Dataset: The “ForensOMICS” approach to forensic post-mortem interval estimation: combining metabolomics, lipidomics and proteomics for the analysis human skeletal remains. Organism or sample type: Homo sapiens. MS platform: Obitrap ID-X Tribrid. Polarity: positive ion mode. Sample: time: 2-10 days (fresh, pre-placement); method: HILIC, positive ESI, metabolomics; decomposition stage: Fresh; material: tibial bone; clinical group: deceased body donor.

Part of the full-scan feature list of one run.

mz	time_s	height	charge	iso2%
866.0958	1	6.6e4	-	-
708.5100	3	8.7e4	-	-
173.4613	10	3.0e5	-	-
597.0458	19	6.9e4	-	-
519.3759	20	6.7e4	-	-
924.1378	20	6.1e4	-	-
666.1297	24	9.4e4	-	-
173.4611	24	2.6e5	-	-
173.4624	31	1.0e5	-	-
775.9845	31	8.3e4	-	-
217.1045	35	8.7e4	-	-
583.7427	35	7.1e4	-	-
173.4594	36	1.4e5	-	-
173.4618	41	2.4e5	-	-
612.7597	42	7.3e4	-	-
173.4598	51	2.4e5	-	-
582.0356	53	1.0e5	-	-
778.5459	55	1.2e5	-	-
710.4473	55	7.3e4	-	-
735.0216	55	6.8e4	-	-
858.6001	60	8.6e4	-	-
173.4614	67	2.5e5	-	-
901.6232	67	8.2e4	-	-
626.0619	67	5.9e4	-	-
146.9799	68	1.8e5	-	-
305.1563	72	7.8e4	-	-
553.0194	72	7.6e4	-	-
173.4629	80	1.4e5	-	-
479.3086	81	8.0e4	-	-
173.4605	84	2.7e5	-	-
471.7948	87	2.3e5	-	-
453.7845	87	1.1e5	-	-
173.4622	89	2.3e5	-	-
583.0743	91	1.2e5	-	-
641.7757	91	6.0e4	-	-
554.3922	94	6.6e4	-	-
833.2394	96	2.0e5	1	41
906.2565	96	1.5e5	1	68
750.5197	96	1.3e5	1	-
851.2497	96	1.2e5	1	-
925.2685	96	8.2e4	1	-
762.5566	96	6.2e4	-	-
173.4599	96	4.0e5	-	-
644.4900	96	2.8e5	-	-
832.2383	96	2.2e5	-	-
709.3787	96	1.4e5	-	-
701.4074	96	1.2e5	-	-
707.4917	96	1.2e5	-	-
850.2491	96	1.0e5	-	-
699.5934	96	9.5e4	-	-
924.2679	96	8.4e4	-	-
981.2765	96	8.1e4	-	-
980.2754	96	8.0e4	-	-
149.2131	96	7.4e4	-	-
662.5860	96	7.2e4	-	-
511.8285	96	7.1e4	-	-
764.5713	96	6.6e4	-	-
170.1225	96	6.0e4	-	-
776.2302	97	1.3e5	1	60
694.4933	97	8.3e4	-	-
684.4923	97	7.5e4	-	-
437.2352	97	6.9e4	-	-
149.3245	97	6.8e4	-	-
349.1828	97	6.8e4	-	-
711.3774	97	6.7e4	1	-
628.1932	98	2.1e5	-	-
808.6641	98	1.3e5	-	-
607.3897	98	1.1e5	-	-
706.4932	98	8.9e4	-	-
784.6507	98	8.0e4	-	-
898.1666	98	8.0e4	-	-
780.6325	98	7.0e4	-	-
927.1865	98	6.0e4	-	-
726.6076	99	3.0e5	-	-
638.5187	99	3.0e5	1	-
770.6339	99	2.8e5	-	-
550.4665	99	2.7e5	-	-
702.2119	99	2.2e5	1	40
594.4926	99	1.9e5	-	-
536.4874	99	1.7e5	-	-
624.5039	99	1.6e5	-	-
736.5411	99	1.5e5	-	-
478.4101	99	1.5e5	-	-
623.8014	99	1.4e5	-	-
782.6481	99	1.3e5	-	-
828.6750	99	1.3e5	-	-
811.1031	99	1.2e5	-	-
492.4260	99	1.0e5	-	-
840.1244	99	9.7e4	2	-
868.6441	99	9.6e4	2	-
794.6110	99	9.2e4	-	-
702.4112	99	7.9e4	-	-
956.2082	99	7.6e4	-	-
604.7887	99	7.5e4	-	-
672.8348	99	6.6e4	-	-
726.5712	100	3.4e5	1	-
371.1011	100	2.9e5	-	-
473.3171	100	2.5e5	-	-
554.1743	100	1.8e5	-	-
536.4507	100	1.4e5	-	-
872.7015	100	1.1e5	-	-
835.5840	100	1.1e5	-	-
668.1621	100	8.2e4	-	-
888.6964	100	2.4e5	1	-
533.3481	100	1.5e5	-	-
329.1588	100	9.3e4	-	-
902.6747	101	3.7e5	1	-
830.6547	101	3.6e5	1	-
522.4716	101	3.6e5	-	-
814.6230	101	3.6e5	1	-
378.3576	101	3.1e5	-	-
475.2965	101	3.1e5	-	-
682.5446	101	3.1e5	-	-
654.5145	101	2.8e5	1	-
698.5407	101	2.8e5	1	-
742.5659	101	2.7e5	1	-
580.5132	101	2.5e5	-	-
814.6603	101	2.5e5	1	-
522.4354	101	2.4e5	-	-
543.4220	101	2.2e5	-	-
682.5804	101	1.9e5	1	-
874.6824	101	1.9e5	-	-
478.4460	101	1.9e5	-	-
491.4292	101	1.7e5	-	-
672.5015	101	1.3e5	-	-
932.7220	101	9.8e4	-	-
528.4258	101	9.7e4	-	-
312.3253	101	8.9e4	-	-
786.5910	102	4.0e5	1	-
173.4588	102	3.9e5	-	-
946.7014	102	3.7e5	1	-
758.5969	102	3.7e5	1	-
403.2323	102	3.6e5	-	-
830.6182	102	3.6e5	-	-
369.1249	102	3.3e5	-	-
610.4881	102	3.2e5	-	-
679.4380	102	3.1e5	-	-
499.3962	102	3.0e5	1	-
702.5109	102	2.9e5	-	-
406.3886	102	2.9e5	-	-
665.4203	102	2.8e5	-	-
563.4022	102	2.8e5	-	-
874.6429	102	2.7e5	-	-
397.3288	102	2.7e5	-	-
554.4877	102	2.6e5	-	-
463.3988	102	2.5e5	-	-
715.5747	102	2.5e5	-	-
149.0229	102	2.4e5	-	-
691.4370	102	2.4e5	-	-
519.4060	102	2.3e5	-	-
477.4137	102	2.3e5	-	-
549.3742	102	2.3e5	-	-
504.3833	102	2.2e5	-	-
653.4819	102	2.1e5	-	-
566.4612	102	2.0e5	-	-
728.5297	102	1.9e5	-	-
455.3704	102	1.7e5	-	-
919.6728	102	1.6e5	-	-
270.2785	102	1.5e5	-	-
509.3824	102	1.5e5	-	-
879.6090	102	1.5e5	-	-
635.4774	102	1.5e5	-	-
265.2155	102	1.4e5	-	-
422.3473	102	1.4e5	-	-
440.2669	102	1.3e5	-	-
449.3827	102	1.3e5	-	-
753.9723	102	1.2e5	-	-
746.4813	102	1.1e5	-	-
531.4069	102	1.0e5	-	-
700.4976	102	4.0e5	-	-
444.3792	102	3.5e5	-	-
173.1320	102	2.9e5	-	-
512.3782	102	2.6e5	-	-
279.1582	102	1.2e5	-	-
408.3080	102	1.1e5	-	-
383.3135	102	9.2e4	-	-
874.7821	102	8.3e4	-	-
518.4038	103	4.0e5	-	-
523.3602	103	2.3e5	-	-
427.3390	103	1.8e5	-	-
675.6746	103	1.4e5	-	-
705.4528	103	1.3e5	-	-
163.1476	103	1.3e5	-	-
208.1689	103	9.9e4	-	-
209.1531	103	3.3e5	-	-
391.3416	103	3.0e5	-	-
244.1901	103	2.9e5	-	-
694.4564	103	2.2e5	-	-
672.4664	103	2.1e5	-	-
516.3891	103	2.1e5	-	-
494.8108	103	1.7e5	-	-
323.2110	103	1.5e5	-	-
633.4631	103	1.4e5	-	-
189.1116	103	1.1e5	-	-
918.6697	104	3.4e5	-	-
534.3906	104	3.3e5	2	-
548.9086	104	3.3e5	-	-
990.7279	104	3.2e5	1	-
471.3648	104	3.2e5	-	-
727.5350	104	2.8e5	-	-
507.2704	104	2.5e5	-	-
632.4352	104	2.4e5	1	-
413.3233	104	2.2e5	-	-
701.5009	104	2.1e5	-	-
744.5230	104	2.1e5	1	-
514.4165	104	1.9e5	-	-
133.1008	104	1.9e5	-	-
875.6462	104	1.8e5	-	-
412.3894	104	1.7e5	-	-
658.4491	104	1.6e5	-	-
831.6207	104	1.6e5	-	-
351.1797	104	1.6e5	-	-
728.4923	104	1.5e5	-	-
221.0802	104	1.2e5	-	-
614.9474	105	4.1e5	-	-
556.4039	105	3.9e5	2	-
598.4873	105	3.8e5	1	-
317.2084	105	3.7e5	-	-
364.3416	105	3.2e5	-	-
730.5078	105	2.9e5	1	-
962.6967	105	2.5e5	1	-
385.2929	105	1.5e5	-	-
646.4513	105	1.5e5	-	-
419.3152	105	1.2e5	-	-
716.4914	105	1.1e5	-	-
457.3494	105	3.0e5	1	-
429.3178	105	2.7e5	-	-
642.5142	105	1.9e5	-	-
802.6228	105	1.9e5	-	-
355.2816	105	1.9e5	-	-
267.2312	105	1.4e5	-	-
330.2267	105	1.4e5	-	-
370.2948	105	1.1e5	-	-
742.5076	105	1.0e5	-	-
151.0960	106	4.0e5	-	-
336.3253	106	3.6e5	1	-
496.3837	106	3.4e5	-	-
305.2679	106	3.3e5	-	-
600.4304	106	2.9e5	2	-
421.3518	106	2.6e5	-	-
452.3575	106	2.4e5	-	-
356.2789	106	2.1e5	-	-
408.3316	106	1.9e5	-	-
531.3851	106	1.6e5	-	-
502.3732	106	1.2e5	-	-
584.4356	107	3.8e5	-	-
680.9867	107	3.6e5	-	-
277.1274	107	3.6e5	-	-
578.4162	107	3.6e5	2	-
540.4095	107	3.2e5	1	-
157.0490	107	3.0e5	-	-
203.0908	107	2.3e5	-	-
444.3327	107	2.3e5	-	-
308.2787	107	2.2e5	-	-
507.3669	107	1.3e5	-	-
672.4095	107	1.1e5	-	-
235.1685	107	9.4e4	-	-
321.2416	107	2.0e5	-	-
331.1870	107	1.9e5	-	-
400.3063	107	1.7e5	-	-
454.3728	107	1.7e5	-	-
618.4195	107	1.6e5	-	-
525.3771	107	1.5e5	-	-
173.1532	107	1.3e5	-	-
283.1897	107	1.2e5	-	-
666.4689	108	4.0e5	2	-
724.5107	108	3.4e5	2	-
158.1535	108	3.4e5	-	-
672.4881	108	3.1e5	-	-
488.3581	108	3.0e5	-	-
303.2311	108	2.5e5	-	-
407.3359	108	1.9e5	-	-
267.1948	108	1.8e5	-	-
281.2467	108	1.7e5	-	-
578.0771	108	1.5e5	-	-
574.3931	108	1.3e5	-	-
357.2267	108	1.2e5	-	-
353.2680	108	1.2e5	-	-
263.2362	108	1.1e5	-	-
532.3836	109	3.1e5	1	-
746.5253	109	3.0e5	2	-
482.3686	109	2.5e5	-	-
274.2004	109	2.5e5	-	-
308.2212	109	2.1e5	-	-
360.2372	109	1.8e5	-	-
799.5557	109	1.4e5	-	-
546.3997	109	1.4e5	-	-
716.4349	109	1.3e5	-	-
328.2474	109	1.2e5	-	-
598.4524	109	1.1e5	-	-
281.2104	109	1.1e5	-	-
323.2574	109	1.1e5	-	-
858.0980	109	8.7e4	-	-
628.4617	109	3.5e5	1	-
576.4097	109	3.0e5	-	-
293.1951	109	2.9e5	-	-
688.4836	109	2.7e5	2	-
328.2839	109	2.4e5	-	-
768.5361	109	2.2e5	2	-
507.3944	109	2.2e5	-	-
354.2631	109	2.1e5	-	-
710.4954	109	2.1e5	2	-
312.2526	109	2.0e5	-	-
585.4407	109	1.8e5	-	-
100.5227	109	1.7e5	-	-
804.4877	109	1.6e5	-	-
835.5823	109	1.5e5	-	-
191.1789	109	1.3e5	-	-
568.4000	109	1.3e5	-	-
358.2946	109	1.2e5	-	-
275.2574	109	1.1e5	-	-
804.6020	110	2.6e5	-	-
760.5763	110	2.5e5	-	-
461.3480	110	2.3e5	-	-
315.2521	110	2.0e5	-	-
670.4697	110	1.7e5	-	-
279.1944	110	1.4e5	-	-
475.8662	110	1.2e5	2	-
398.2893	110	8.5e4	-	-
732.5103	110	2.8e5	-	-
684.4310	110	1.8e5	-	-
620.4360	110	1.6e5	-	-
324.2523	110	1.2e5	-	-
211.1686	111	2.2e5	-	-
217.1615	111	2.0e5	-	-
790.5487	111	1.9e5	-	-
670.4152	111	3.8e5	-	-
661.4860	111	3.5e5	-	-
754.5207	111	3.0e5	2	-
656.4543	111	2.8e5	-	-
195.1374	111	2.8e5	-	-
443.3042	111	2.4e5	-	-
416.2666	111	2.4e5	-	-
105.4125	111	2.1e5	-	-
660.5137	111	2.1e5	-	-
100.5208	111	2.0e5	-	-
259.2048	111	1.9e5	-	-
105.4146	111	1.8e5	-	-
193.1580	111	1.8e5	-	-
461.8493	111	1.6e5	-	-
263.1999	111	1.6e5	-	-
105.5260	111	1.5e5	-	-
701.4580	111	1.4e5	-	-
155.1062	111	1.3e5	-	-
363.2517	111	1.2e5	-	-
105.5244	111	1.2e5	-	-
115.1983	111	1.1e5	-	-
102.2998	111	1.1e5	-	-
110.4166	111	7.6e4	-	-
101.0593	112	8.4e4	-	-
299.2571	112	8.2e4	-	-
342.2266	112	1.5e5	-	-
249.1842	112	1.4e5	-	-
102.2981	112	9.1e4	-	-
519.3900	113	2.9e5	2	-
683.4986	113	2.8e5	-	-
269.2104	114	2.8e5	-	-
460.2934	114	2.3e5	-	-
705.5123	114	2.2e5	-	-
642.3844	115	2.8e5	-	-
207.1585	115	2.2e5	-	-
214.1796	115	1.6e5	-	-
120.0882	115	1.2e5	-	-
437.3733	115	3.3e5	-	-
675.4738	115	2.8e5	-	-
124.9797	115	2.7e5	-	-
124.9823	115	2.5e5	-	-
483.3589	115	2.4e5	-	-
307.1895	115	2.4e5	-	-
504.3186	115	2.3e5	-	-
120.0903	115	1.8e5	-	-
564.3578	115	1.7e5	-	-
329.2314	116	3.9e5	-	-
519.0416	116	2.8e5	-	-
509.6969	116	2.6e5	-	-
148.3592	116	1.7e5	-	-
142.8581	116	1.4e5	-	-
586.4318	116	3.2e5	-	-
820.5975	116	2.9e5	-	-
585.1080	116	2.7e5	-	-
273.1842	116	2.7e5	-	-
477.8595	116	1.9e5	-	-
148.3622	116	1.7e5	-	-
261.2206	116	1.6e5	-	-
116.9737	116	1.4e5	-	-
129.8714	117	2.2e5	-	-
673.4947	118	4.0e5	-	-
585.4290	118	4.0e5	-	-
294.2138	118	3.6e5	-	-
548.8984	118	3.6e5	-	-
651.9847	118	2.6e5	-	-
309.2262	118	2.2e5	-	-
134.7633	118	2.1e5	-	-
153.8657	118	1.7e5	-	-
153.9878	118	1.6e5	-	-
153.8624	118	1.6e5	-	-
292.1983	118	1.4e5	-	-
280.2346	118	2.5e5	-	-
159.3690	118	2.2e5	-	-
159.3656	118	2.2e5	-	-
